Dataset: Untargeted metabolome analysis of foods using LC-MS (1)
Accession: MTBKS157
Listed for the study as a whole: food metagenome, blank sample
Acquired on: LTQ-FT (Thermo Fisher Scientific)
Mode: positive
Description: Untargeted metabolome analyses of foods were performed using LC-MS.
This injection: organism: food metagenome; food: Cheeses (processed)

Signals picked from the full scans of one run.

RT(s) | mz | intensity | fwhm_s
2286 | 727.403 | 5.7e5 | 15
2286 | 606.334 | 3.2e5 | 31
2286 | 754.107 | 1.9e5 | 11
2286 | 659.156 | 1.5e5 | 28
2286 | 689.952 | 1.3e5 | 24
2286 | 615.791 | 1.1e5 | 20
2286 | 846.069 | 9.8e4 | 40
2286 | 450.505 | 8.5e4 | 40
2286 | 529.740 | 5.6e4 | 24
2290 | 467.475 | 1.2e6 | 15
2290 | 467.074 | 1.0e6 | 15
2290 | 879.407 | 7.7e5 | 28
2290 | 494.612 | 5.3e5 | 15
2290 | 727.204 | 4.5e5 | 15
2290 | 456.245 | 3.8e5 | 24
2290 | 727.805 | 2.6e5 | 15
2290 | 787.649 | 2.4e5 | 15
2290 | 502.938 | 1.2e5 | 24
2290 | 613.687 | 1.1e5 | 12
2290 | 520.333 | 8.4e4 | 48
2294 | 515.502 | 1.2e6 | 16
2294 | 377.145 | 1.1e6 | 20
2294 | 515.701 | 4.6e5 | 16
2294 | 611.341 | 3.2e5 | 16
2294 | 698.342 | 2.9e5 | 16
2294 | 560.266 | 1.9e5 | 21
2294 | 525.282 | 1.8e5 | 13
2299 | 668.398 | 1.2e6 | 41
2299 | 554.262 | 7.7e5 | 28
2299 | 197.128 | 4.5e5 | 21
2299 | 672.885 | 3.5e5 | 24
2299 | 672.718 | 3.3e5 | 13
2299 | 881.468 | 2.8e5 | 21
2303 | 638.387 | 1.3e6 | 17
2303 | 819.444 | 6.5e5 | 21
2303 | 587.643 | 5.7e5 | 17
2303 | 546.277 | 3.2e5 | 32
2303 | 646.998 | 3.0e5 | 13
2307 | 735.147 | 1.0e6 | 21
2307 | 735.899 | 8.3e5 | 21
2307 | 712.348 | 7.4e5 | 17
2307 | 621.312 | 6.3e5 | 13
2307 | 635.819 | 3.8e5 | 21
2307 | 979.861 | 3.8e5 | 17
2307 | 414.544 | 3.6e5 | 17
2307 | 823.860 | 3.6e5 | 13
2307 | 794.369 | 3.1e5 | 25
2307 | 690.343 | 2.7e5 | 34
2307 | 755.404 | 2.6e5 | 25
2307 | 334.702 | 2.2e5 | 34
2307 | 451.252 | 2.1e5 | 17
2307 | 689.012 | 2.0e5 | 13
2307 | 658.966 | 1.1e5 | 21
2311 | 785.452 | 1.2e6 | 17
2311 | 588.922 | 9.3e5 | 17
2311 | 628.272 | 8.5e5 | 17
2311 | 384.237 | 7.5e5 | 17
2311 | 873.441 | 5.7e5 | 17
2311 | 795.371 | 4.8e5 | 13
2311 | 589.122 | 4.4e5 | 17
2311 | 574.970 | 3.5e5 | 17
2311 | 589.320 | 2.9e5 | 17
2311 | 457.266 | 2.4e5 | 21
2315 | 680.872 | 8.0e5 | 21
2315 | 257.689 | 5.8e5 | 13
2315 | 941.458 | 5.5e5 | 17
2315 | 703.360 | 4.1e5 | 13
2315 | 648.273 | 3.4e5 | 29
2315 | 306.119 | 1.9e5 | 34
2315 | 446.732 | 1.4e5 | 21
2315 | 617.651 | 1.3e5 | 30
2320 | 355.707 | 2.9e5 | 17
2320 | 991.498 | 2.8e5 | 36
2320 | 322.175 | 2.3e5 | 17
2320 | 892.467 | 1.6e5 | 17
2320 | 926.476 | 1.0e5 | 29
2324 | 1041.515 | 1.2e6 | 17
2324 | 760.049 | 1.2e6 | 17
2324 | 731.356 | 9.6e5 | 21
2324 | 1136.672 | 9.3e5 | 17
2324 | 783.437 | 9.2e5 | 21
2324 | 901.427 | 8.5e5 | 17
2324 | 841.468 | 7.2e5 | 17
2324 | 695.872 | 5.5e5 | 17
2324 | 673.352 | 5.2e5 | 17
2324 | 464.250 | 4.8e5 | 17
2324 | 718.302 | 4.7e5 | 30
2324 | 522.623 | 4.5e5 | 17
2324 | 435.240 | 4.4e5 | 17
2324 | 623.326 | 3.2e5 | 17
2324 | 495.244 | 2.8e5 | 17
2324 | 926.979 | 2.3e5 | 13
2324 | 554.770 | 2.0e5 | 30
2324 | 623.660 | 1.7e5 | 21
2324 | 1037.510 | 1.4e5 | 29
2328 | 911.434 | 1.1e6 | 17
2328 | 661.834 | 8.3e5 | 21
2328 | 827.450 | 7.9e5 | 17
2328 | 677.023 | 1.2e5 | 33
2332 | 890.487 | 9.5e5 | 16
